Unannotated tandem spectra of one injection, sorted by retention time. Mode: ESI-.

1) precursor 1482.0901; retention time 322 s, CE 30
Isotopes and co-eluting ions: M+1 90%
m/z 101.9174 8 / 303.2332 100 / 304.2470 45 / 722.5134 43 / 748.5272 45 / 808.3804 9 / 891.6383 8 / 1202.3649 10.

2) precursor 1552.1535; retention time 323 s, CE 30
m/z 255.2330 100 / 281.2488 38 / 304.2638 6 / 718.5391 21 / 744.5574 23.

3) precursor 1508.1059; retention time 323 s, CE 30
m/z 101.3152 4 / 116.9018 3 / 140.0128 3 / 154.9116 3 / 259.2415 5 / 303.2329 100 / 304.2338 9 / 462.2976 15 / 523.0761 4 / 711.2235 5 / 748.5279 80.

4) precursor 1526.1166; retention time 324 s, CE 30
m/z 90.5842 7 / 165.5666 9 / 216.1680 10 / 239.2890 10 / 255.2334 56 / 304.2582 32 / 331.2644 100 / 358.8376 9 / 760.5939 10 / 766.5411 39 / 1028.5138 9.

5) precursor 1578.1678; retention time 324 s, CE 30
m/z 82.7276 3 / 168.0424 3 / 255.2330 61 / 281.2486 100 / 304.2598 3 / 744.5562 90.

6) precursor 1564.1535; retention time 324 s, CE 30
m/z 79.8458 3 / 91.9832 3 / 126.4394 3 / 168.0425 3 / 255.2330 55 / 281.2483 100 / 304.2299 11 / 304.2693 5 / 355.7646 3 / 407.1011 3 / 644.9274 3 / 744.5563 67 / 1255.9003 3.

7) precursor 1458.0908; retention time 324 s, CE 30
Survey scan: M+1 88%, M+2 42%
m/z 194.2293 11 / 246.7894 12 / 253.2164 13 / 279.2014 13 / 279.2322 100 / 304.2600 27 / 698.5142 61 / 711.2134 16.

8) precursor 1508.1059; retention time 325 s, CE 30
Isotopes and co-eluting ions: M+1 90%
m/z 70.3863 6 / 71.6117 8 / 73.0743 8 / 131.8766 8 / 303.2334 100 / 304.2335 36 / 340.0880 8 / 462.3018 10 / 713.7505 10 / 713.8771 11 / 748.5339 64 / 827.3535 9.

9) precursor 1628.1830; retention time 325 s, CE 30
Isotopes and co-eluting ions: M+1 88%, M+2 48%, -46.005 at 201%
m/z 149.0080 18 / 255.2325 40 / 281.2491 95 / 303.2332 48 / 304.2458 100 / 750.1196 21.

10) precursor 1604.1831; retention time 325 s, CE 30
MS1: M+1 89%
m/z 72.8050 7 / 81.9327 8 / 107.3501 7 / 147.8755 7 / 150.6789 7 / 176.7007 8 / 211.6907 8 / 255.2327 12 / 278.6296 8 / 281.2488 100 / 304.2437 40 / 711.2918 11 / 725.6539 9 / 744.5555 29 / 770.5696 13.

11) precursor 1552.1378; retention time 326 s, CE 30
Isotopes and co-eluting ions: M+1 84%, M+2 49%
m/z 70.3049 24 / 72.2577 19 / 74.1672 19 / 255.2336 29 / 281.2486 39 / 304.2391 100 / 331.2646 47 / 371.9236 21 / 468.9392 22 / 640.6201 22 / 712.4949 48 / 798.4106 24.

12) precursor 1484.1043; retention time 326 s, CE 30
m/z 104.8821 14 / 116.9104 14 / 279.2338 100 / 296.1315 14 / 304.2621 47 / 383.7968 13 / 533.4558 12 / 711.2550 16 / 724.5279 45 / 854.9564 12 / 1152.1307 14.

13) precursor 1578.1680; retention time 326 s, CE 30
m/z 168.0415 3 / 255.2330 49 / 281.2485 100 / 304.2402 5 / 480.3118 3 / 744.5560 59.

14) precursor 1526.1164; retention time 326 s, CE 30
m/z 74.1553 5 / 78.2344 5 / 78.9579 5 / 87.1035 4 / 87.9193 4 / 91.1988 5 / 92.2911 5 / 132.2352 6 / 214.0175 4 / 255.2332 55 / 304.2290 9 / 304.2667 9 / 331.2643 100 / 388.0471 5 / 711.2305 6 / 766.5370 48.

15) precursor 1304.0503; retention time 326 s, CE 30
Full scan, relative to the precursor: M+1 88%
m/z 97.0386 13 / 156.8346 9 / 160.1682 9 / 193.1362 9 / 206.0178 11 / 255.2327 63 / 304.2293 17 / 331.2647 100 / 711.1980 12 / 759.6487 11 / 766.5384 71.

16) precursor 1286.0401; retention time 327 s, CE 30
m/z 301.2184 17 / 303.2318 85 / 304.2591 38 / 606.4963 11 / 649.3663 11 / 711.1558 19 / 748.5352 100.

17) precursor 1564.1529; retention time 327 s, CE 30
m/z 86.0884 6 / 105.3422 8 / 112.1356 6 / 211.5883 8 / 215.6299 7 / 255.2326 54 / 281.2484 100 / 304.2217 12 / 304.2577 27 / 305.4695 7 / 418.1935 6 / 472.6023 6 / 587.2399 6 / 601.4090 7 / 629.3179 6 / 639.1901 9 / 714.1785 9 / 744.5522 63.

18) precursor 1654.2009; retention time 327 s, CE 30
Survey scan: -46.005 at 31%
m/z 71.2218 14 / 84.1096 14 / 117.7278 16 / 216.4421 16 / 232.4806 18 / 281.2491 100 / 282.2529 20 / 303.2330 34 / 304.2580 72 / 313.9311 16 / 470.6658 16 / 711.4884 24 / 1253.8389 18.

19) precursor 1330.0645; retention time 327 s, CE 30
m/z 108.9420 11 / 122.1565 10 / 139.8972 11 / 158.1147 11 / 219.1861 10 / 281.2481 46 / 304.2425 48 / 327.8016 10 / 331.2654 100 / 332.1117 9 / 711.1477 14 / 792.5553 47.

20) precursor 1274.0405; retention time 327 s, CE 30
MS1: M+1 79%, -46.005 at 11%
m/z 81.9858 12 / 219.7516 11 / 231.9409 11 / 231.9689 11 / 303.2324 100 / 304.2274 22 / 304.2641 21 / 711.1055 15 / 736.5249 64 / 788.5097 13 / 1102.8755 11.

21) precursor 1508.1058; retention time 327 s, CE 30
m/z 200.1988 31 / 208.5601 22 / 225.5463 20 / 266.8754 21 / 303.2328 28 / 304.2478 100 / 509.4120 22 / 711.0984 25 / 711.2288 28 / 720.2708 25 / 748.5286 40 / 866.5343 24.

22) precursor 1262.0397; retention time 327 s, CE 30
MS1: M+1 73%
m/z 148.0973 6 / 279.2327 100 / 281.2491 13 / 304.2524 25 / 377.0746 6 / 527.8878 6 / 711.1682 8 / 724.5276 33 / 781.0185 6 / 1195.7777 6.

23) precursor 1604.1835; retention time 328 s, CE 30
m/z 255.2330 19 / 281.2486 100 / 304.2621 8 / 744.5585 25 / 770.5724 24.

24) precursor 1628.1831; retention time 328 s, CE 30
m/z 75.2284 16 / 83.0907 17 / 102.4978 14 / 157.1282 17 / 214.9485 17 / 215.5800 21 / 255.2326 38 / 281.2490 100 / 283.2641 62 / 303.2339 92 / 304.2407 80 / 655.5920 18 / 744.5493 62 / 794.5704 85 / 1170.8739 18.

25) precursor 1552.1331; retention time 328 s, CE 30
m/z 80.6759 12 / 114.6918 12 / 123.8486 13 / 204.7673 11 / 255.2316 14 / 281.2487 86 / 304.2408 60 / 305.2477 61 / 331.2649 100 / 332.2645 27 / 478.8910 13 / 766.5331 24 / 767.5436 25 / 792.5514 23 / 793.5585 22 / 933.2130 17 / 1110.9062 13.

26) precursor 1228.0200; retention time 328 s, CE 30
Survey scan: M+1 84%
m/z 83.0270 5 / 122.0469 5 / 179.2209 5 / 255.2328 100 / 286.7245 6 / 304.2363 23 / 690.5046 38 / 712.8469 7 / 1116.3677 5.

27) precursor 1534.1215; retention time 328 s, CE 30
m/z 80.4838 20 / 103.6917 20 / 168.4811 22 / 200.4438 25 / 234.8925 23 / 304.2235 44 / 304.2637 73 / 305.0576 22 / 329.2494 34 / 432.0836 24 / 563.8104 25 / 713.7485 33 / 748.5303 100.

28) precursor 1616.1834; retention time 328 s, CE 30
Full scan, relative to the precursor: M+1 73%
m/z 97.2140 9 / 118.4331 10 / 207.2279 10 / 216.3313 10 / 239.3803 11 / 250.6091 11 / 281.2491 100 / 304.2592 40 / 312.8030 11 / 320.3303 12 / 436.0672 10 / 442.5102 10 / 693.1628 9 / 711.2050 10 / 770.5609 35.

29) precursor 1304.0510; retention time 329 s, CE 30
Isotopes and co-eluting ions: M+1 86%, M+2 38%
m/z 255.2336 5 / 281.2482 47 / 304.2420 16 / 305.2486 100 / 331.2634 9 / 766.5424 54 / 1115.6537 3.

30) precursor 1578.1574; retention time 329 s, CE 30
m/z 169.8227 7 / 255.2337 12 / 281.2482 82 / 289.3459 7 / 304.2536 35 / 331.2636 100 / 381.3472 7 / 510.3532 7 / 524.7134 7 / 711.2790 8 / 792.5516 50.

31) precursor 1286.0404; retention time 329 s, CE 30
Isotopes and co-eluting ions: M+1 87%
m/z 140.0111 5 / 251.1297 4 / 285.2594 19 / 287.6831 5 / 301.2167 8 / 303.2340 27 / 304.2376 20 / 304.2745 5 / 329.2482 86 / 384.0001 4 / 418.2740 5 / 436.2827 21 / 454.2521 4 / 464.3190 5 / 521.6905 4 / 711.1401 5 / 748.5283 100 / 997.1306 4.

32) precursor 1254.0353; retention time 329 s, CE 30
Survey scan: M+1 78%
m/z 177.8898 9 / 255.2333 100 / 281.2492 88 / 304.2290 19 / 347.0190 10 / 382.0685 9 / 660.1951 9 / 711.1752 13 / 716.5237 58 / 1065.8423 10.

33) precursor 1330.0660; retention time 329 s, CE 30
m/z 140.0103 4 / 196.0368 3 / 227.1380 3 / 281.2485 50 / 304.2356 17 / 331.2643 100 / 333.1113 4 / 333.2842 3 / 478.2925 4 / 714.1078 11 / 792.5587 49 / 850.1387 3 / 1304.2897 3.

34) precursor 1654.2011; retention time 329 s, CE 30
m/z 102.8229 12 / 200.7442 12 / 281.2485 100 / 282.2520 19 / 283.2647 26 / 303.2339 58 / 304.2572 56 / 351.2760 14 / 524.9501 19 / 527.9003 15 / 555.8460 14 / 688.3064 14 / 711.2687 18 / 770.5743 20 / 1418.7261 14.

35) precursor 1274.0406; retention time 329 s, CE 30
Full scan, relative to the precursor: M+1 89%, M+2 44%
m/z 109.9507 8 / 111.1136 7 / 262.9235 8 / 303.2325 100 / 304.2484 39 / 323.7485 8 / 711.1740 12 / 736.5270 73 / 904.8997 8 / 1084.7345 8 / 1130.8033 8.

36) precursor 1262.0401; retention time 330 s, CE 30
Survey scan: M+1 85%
m/z 279.2340 4 / 304.2650 6 / 305.2488 100 / 436.2813 9 / 713.4998 4 / 724.5296 35.

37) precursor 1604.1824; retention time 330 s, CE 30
m/z 75.6831 5 / 81.2029 5 / 142.1302 6 / 164.0106 5 / 253.2167 7 / 255.2335 28 / 281.2487 100 / 283.2621 5 / 304.2555 24 / 365.9673 6 / 504.4004 5 / 711.2513 7 / 744.5563 32 / 770.5690 23 / 1045.1499 5.

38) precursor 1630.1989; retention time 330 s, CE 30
m/z 281.2486 100 / 304.2430 14 / 770.5756 30 / 1428.5687 3.

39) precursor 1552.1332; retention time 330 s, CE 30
m/z 72.6099 14 / 78.9577 19 / 118.2643 15 / 281.2477 83 / 304.2632 69 / 305.2474 100 / 331.2643 27 / 767.5450 20 / 995.4188 21 / 1534.6356 18.

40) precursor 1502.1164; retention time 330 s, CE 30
m/z 82.4135 5 / 85.3051 6 / 101.6433 6 / 255.2326 73 / 281.2484 100 / 304.2530 30 / 460.8195 7 / 711.2681 9 / 716.5259 50 / 736.2998 7 / 843.0305 6 / 1162.3019 7.

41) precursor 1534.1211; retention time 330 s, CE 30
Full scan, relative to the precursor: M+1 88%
m/z 118.6907 17 / 122.6351 17 / 142.1613 18 / 145.1903 16 / 285.2583 27 / 304.2348 94 / 329.2479 100 / 400.3479 18 / 458.2941 22 / 712.8194 21 / 748.5276 95 / 1084.3561 22.

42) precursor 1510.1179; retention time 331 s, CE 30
m/z 88.1958 9 / 92.7812 9 / 135.8501 8 / 228.6645 10 / 281.2461 30 / 304.2329 45 / 305.2490 100 / 436.2819 10 / 550.7282 10 / 711.1965 13 / 711.3208 11 / 724.5298 39.

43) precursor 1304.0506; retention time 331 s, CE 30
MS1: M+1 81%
m/z 281.2486 34 / 304.2290 73 / 305.2475 100 / 570.4648 15 / 672.6213 17 / 766.5392 67.

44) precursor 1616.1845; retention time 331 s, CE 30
m/z 70.2991 16 / 82.5446 14 / 86.4248 14 / 89.3879 15 / 124.7715 17 / 194.0674 16 / 281.2491 100 / 304.2573 61 / 770.5666 68.

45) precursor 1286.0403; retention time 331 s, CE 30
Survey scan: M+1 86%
m/z 94.9744 17 / 304.2502 100 / 329.2481 60 / 499.9761 15 / 713.3232 25 / 748.5264 79 / 754.2584 16.

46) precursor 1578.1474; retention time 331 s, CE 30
m/z 80.3801 13 / 81.1049 13 / 86.9307 12 / 89.8803 13 / 91.7654 14 / 219.6105 13 / 255.2323 25 / 281.2480 100 / 304.2254 32 / 304.2657 31 / 314.2293 14 / 331.2639 71 / 426.5046 17 / 792.5534 53.

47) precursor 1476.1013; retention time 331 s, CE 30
m/z 140.0105 6 / 206.8148 6 / 255.2337 62 / 281.2483 100 / 304.2558 27 / 380.9043 8 / 716.5224 58 / 874.5831 6.

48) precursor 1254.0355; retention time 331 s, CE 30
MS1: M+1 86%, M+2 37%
m/z 255.2330 67 / 281.2486 100 / 304.2281 5 / 304.2665 4 / 711.4298 3 / 716.5243 48.

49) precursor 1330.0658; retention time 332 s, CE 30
m/z 102.9302 21 / 248.8084 23 / 304.2332 100 / 331.2644 43 / 335.0699 21 / 546.8120 21 / 712.0356 29.

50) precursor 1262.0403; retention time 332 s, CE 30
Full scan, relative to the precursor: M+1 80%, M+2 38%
m/z 304.2474 52 / 305.2481 100 / 345.9441 10 / 633.2351 13 / 712.0388 12 / 724.5272 40 / 914.5730 11.

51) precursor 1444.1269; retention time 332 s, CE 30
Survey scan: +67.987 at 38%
m/z 81.0184 8 / 81.0621 8 / 105.1246 9 / 113.1123 7 / 176.9193 9 / 255.2332 60 / 281.2491 100 / 304.2488 40 / 711.1816 9 / 716.5261 62 / 768.4101 9.

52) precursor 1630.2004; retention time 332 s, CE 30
m/z 81.4147 19 / 93.7495 19 / 125.4817 18 / 132.1855 19 / 152.9948 18 / 247.7333 18 / 253.4110 19 / 279.2343 32 / 280.2340 21 / 281.2483 43 / 304.2177 37 / 304.2611 100 / 713.6533 42 / 770.5761 30 / 771.5756 27 / 803.7510 20 / 845.8243 20.

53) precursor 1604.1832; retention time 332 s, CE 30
m/z 255.2322 30 / 281.2490 100 / 304.2236 26 / 304.2591 73 / 640.4304 28 / 671.6011 26 / 711.2379 29 / 744.5490 26.

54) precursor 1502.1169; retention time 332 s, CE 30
m/z 255.2052 3 / 255.2331 64 / 281.2489 100 / 304.2595 7 / 452.2800 3 / 712.5498 4 / 716.5255 47.

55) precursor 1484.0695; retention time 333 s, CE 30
m/z 132.8583 12 / 147.1726 14 / 255.2332 63 / 281.2469 100 / 283.2635 23 / 293.3075 12 / 303.2327 82 / 304.2297 41 / 304.2697 27 / 305.2490 18 / 713.0637 25 / 716.5261 61 / 766.5363 58.

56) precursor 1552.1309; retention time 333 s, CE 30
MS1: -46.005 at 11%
m/z 136.3646 12 / 196.8504 13 / 283.2637 96 / 303.2325 100 / 304.2361 50 / 512.0671 13 / 711.2688 22 / 766.5323 68 / 772.9547 14.

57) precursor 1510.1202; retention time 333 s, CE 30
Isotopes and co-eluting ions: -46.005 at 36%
m/z 71.9373 22 / 90.3645 21 / 113.3629 22 / 117.4477 25 / 142.0994 22 / 253.6930 20 / 255.2344 25 / 281.2489 100 / 304.2345 63 / 305.2488 90.

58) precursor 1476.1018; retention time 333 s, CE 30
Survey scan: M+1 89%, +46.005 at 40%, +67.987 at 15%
m/z 255.2336 62 / 281.2485 100 / 304.2625 35 / 383.4452 9 / 712.9232 16 / 716.5192 50 / 1009.8961 9 / 1317.8231 9.

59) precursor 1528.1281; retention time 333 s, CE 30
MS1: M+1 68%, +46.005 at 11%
m/z 70.3354 13 / 86.0610 13 / 105.7757 13 / 132.6162 15 / 214.2427 16 / 255.2317 21 / 281.2486 100 / 283.2627 16 / 303.2337 30 / 304.2277 30 / 304.2629 35 / 432.8866 14 / 636.1484 17 / 712.5997 18 / 716.5249 21.

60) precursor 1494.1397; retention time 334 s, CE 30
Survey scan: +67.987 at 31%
m/z 91.0419 17 / 143.1756 18 / 205.8038 18 / 283.2637 88 / 303.2317 85 / 304.2446 100 / 415.0094 20 / 561.1280 19 / 711.1843 20 / 767.5413 23 / 895.7900 19 / 1256.3436 20.

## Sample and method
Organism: Homo sapiens
Acquired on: Thermo Q Exactive HF hybrid Orbitrap
Method: reversed phase C18, negative mode
Time: 12 days
Mass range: highmz
Treatment: fatty acid supplementation
Genotype: HADHA mutant
Material: iPSC-derived cardiomyocytes
Study: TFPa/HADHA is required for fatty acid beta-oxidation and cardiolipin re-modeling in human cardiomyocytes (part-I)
